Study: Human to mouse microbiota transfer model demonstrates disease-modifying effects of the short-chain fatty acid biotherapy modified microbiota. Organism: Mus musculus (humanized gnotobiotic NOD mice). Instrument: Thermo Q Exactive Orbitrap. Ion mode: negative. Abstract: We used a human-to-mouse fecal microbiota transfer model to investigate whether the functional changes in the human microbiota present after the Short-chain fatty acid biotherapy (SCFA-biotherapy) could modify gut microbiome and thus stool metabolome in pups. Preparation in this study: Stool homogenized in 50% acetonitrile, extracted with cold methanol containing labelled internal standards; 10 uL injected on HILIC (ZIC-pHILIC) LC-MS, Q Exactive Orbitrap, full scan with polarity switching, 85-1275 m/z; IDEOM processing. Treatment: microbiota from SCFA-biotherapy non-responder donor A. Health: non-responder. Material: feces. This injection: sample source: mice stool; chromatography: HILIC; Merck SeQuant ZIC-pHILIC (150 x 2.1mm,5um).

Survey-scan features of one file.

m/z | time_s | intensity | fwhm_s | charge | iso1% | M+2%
351.2171 | 265 | 1.6e6 | 39 | - | - | -
475.2566 | 265 | 1.5e6 | 17 | - | - | -
241.1340 | 265 | 1.3e6 | 6 | - | - | -
282.1547 | 265 | 1.2e6 | 20 | - | - | -
369.2641 | 265 | 1.2e6 | 7 | - | - | -
463.3057 | 265 | 1.1e6 | 6 | - | - | -
324.2177 | 265 | 1.0e6 | 8 | - | - | -
580.3258 | 266 | 1.4e6 | 14 | - | - | -
454.2832 | 266 | 1.3e6 | 5 | - | - | -
316.6366 | 266 | 1.2e6 | 11 | - | - | -
244.1746 | 266 | 1.1e6 | 14 | - | - | -
421.2599 | 266 | 1.1e6 | 5 | - | - | -
456.2605 | 267 | 1.9e6 | 36 | - | - | -
348.1925 | 267 | 1.6e6 | 30 | - | - | -
557.3292 | 267 | 1.4e6 | 23 | - | - | -
264.1653 | 268 | 1.9e6 | 17 | - | - | -
541.2662 | 268 | 1.3e6 | 6 | - | - | -
522.2469 | 268 | 1.1e6 | 7 | - | - | -
489.3213 | 268 | 1.1e6 | 14 | - | - | -
527.3206 | 269 | 1.3e6 | 12 | - | - | -
264.1383 | 270 | 2.2e6 | 24 | - | - | -
436.2825 | 270 | 1.8e6 | 44 | - | - | -
258.1501 | 270 | 1.8e6 | 5 | - | - | -
450.2618 | 270 | 1.7e6 | 16 | - | - | -
605.4062 | 270 | 1.4e6 | 7 | - | - | -
475.3711 | 270 | 1.1e6 | 7 | - | - | -
206.6121 | 270 | 9.3e5 | 5 | - | - | -
503.3021 | 270 | 9.1e5 | 5 | - | - | -
95.9520 | 270 | 6.4e5 | 5 | - | - | -
314.2090 | 270 | 2.0e6 | 23 | - | - | -
487.3060 | 270 | 1.8e6 | 41 | - | - | -
377.2904 | 270 | 1.5e6 | 12 | - | - | -
340.2121 | 270 | 1.4e6 | 5 | - | - | -
208.6278 | 270 | 1.1e6 | 9 | - | - | -
278.1604 | 270 | 1.1e6 | 7 | - | - | -
257.0819 | 271 | 1.1e6 | 23 | - | - | -
466.2967 | 272 | 1.8e6 | 13 | - | - | -
293.0666 | 272 | 1.3e6 | 8 | - | - | -
276.1210 | 272 | 9.5e5 | 11 | - | - | -
375.2747 | 273 | 2.4e6 | 22 | - | - | -
445.1994 | 273 | 2.3e6 | 42 | - | - | -
241.1339 | 273 | 1.4e6 | 8 | - | - | -
395.2432 | 273 | 1.4e6 | 41 | - | - | -
261.1271 | 274 | 1.7e6 | 14 | - | - | -
519.3266 | 275 | 2.6e6 | 13 | - | - | -
442.2802 | 275 | 2.6e6 | 16 | - | - | -
357.1672 | 275 | 2.6e6 | 42 | - | - | -
531.2961 | 275 | 2.2e6 | 28 | - | - | -
299.1862 | 275 | 1.4e6 | 15 | - | - | -
279.0879 | 275 | 1.2e6 | 13 | - | - | -
239.8048 | 275 | 1.1e6 | 8 | - | - | -
92.0651 | 275 | 7.2e5 | 10 | - | - | -
512.3329 | 276 | 1.8e6 | 23 | - | - | -
379.1030 | 276 | 1.3e6 | 5 | - | - | -
520.3315 | 277 | 2.3e6 | 21 | - | - | -
224.0926 | 277 | 1.7e6 | 12 | - | - | -
416.2465 | 277 | 1.6e6 | 7 | - | - | -
377.0878 | 277 | 1.5e6 | 11 | - | - | -
573.2724 | 277 | 9.9e5 | 10 | - | - | -
129.0556 | 278 | 2.1e6 | 10 | - | - | -
256.0648 | 278 | 1.8e6 | 7 | - | - | -
254.1033 | 278 | 1.5e6 | 9 | - | - | -
283.6643 | 278 | 1.2e6 | 7 | - | - | -
441.2136 | 279 | 1.8e6 | 7 | - | - | -
326.1724 | 279 | 1.7e6 | 18 | - | - | -
489.2728 | 279 | 1.5e6 | 7 | - | - | -
277.1731 | 279 | 2.1e6 | 6 | - | - | -
300.1928 | 279 | 2.0e6 | 9 | - | - | -
164.1131 | 279 | 1.9e6 | 5 | - | - | -
450.2967 | 279 | 1.8e6 | 12 | - | - | -
169.0869 | 279 | 1.7e6 | 18 | - | - | -
507.5920 | 279 | 1.7e6 | 5 | 3 | 120 | -
323.1618 | 279 | 1.6e6 | 14 | - | - | -
187.0970 | 279 | 1.5e6 | 10 | - | - | -
293.1508 | 279 | 1.5e6 | 9 | - | - | -
390.2033 | 279 | 1.4e6 | 47 | - | - | -
463.3057 | 279 | 1.4e6 | 9 | - | - | -
208.1212 | 279 | 1.4e6 | 6 | - | - | -
205.1156 | 279 | 1.3e6 | 7 | - | - | -
340.1880 | 279 | 1.3e6 | 22 | - | - | -
255.1347 | 279 | 1.2e6 | 16 | - | - | -
307.1666 | 279 | 1.1e6 | 8 | - | - | -
203.1289 | 280 | 2.6e6 | 11 | - | - | -
317.1969 | 280 | 2.5e6 | 7 | - | - | -
242.1418 | 280 | 2.5e6 | 5 | - | - | -
419.1842 | 280 | 2.4e6 | 9 | - | - | -
271.1290 | 280 | 2.3e6 | 5 | - | - | -
236.6229 | 280 | 2.2e6 | 7 | - | - | -
199.1340 | 280 | 2.2e6 | 13 | - | - | -
201.1131 | 280 | 2.2e6 | 8 | - | - | -
285.2068 | 280 | 2.2e6 | 13 | - | - | -
329.1972 | 280 | 2.2e6 | 5 | - | - | -
350.6643 | 280 | 2.1e6 | 5 | - | - | -
207.6200 | 280 | 2.1e6 | 11 | - | - | -
369.1915 | 280 | 2.1e6 | 6 | - | - | -
253.1446 | 280 | 2.1e6 | 12 | - | - | -
374.1724 | 280 | 2.1e6 | 11 | - | - | -
434.2558 | 280 | 2.1e6 | 5 | - | - | -
365.1963 | 280 | 2.0e6 | 14 | - | - | -
216.6253 | 280 | 2.0e6 | 5 | - | - | -
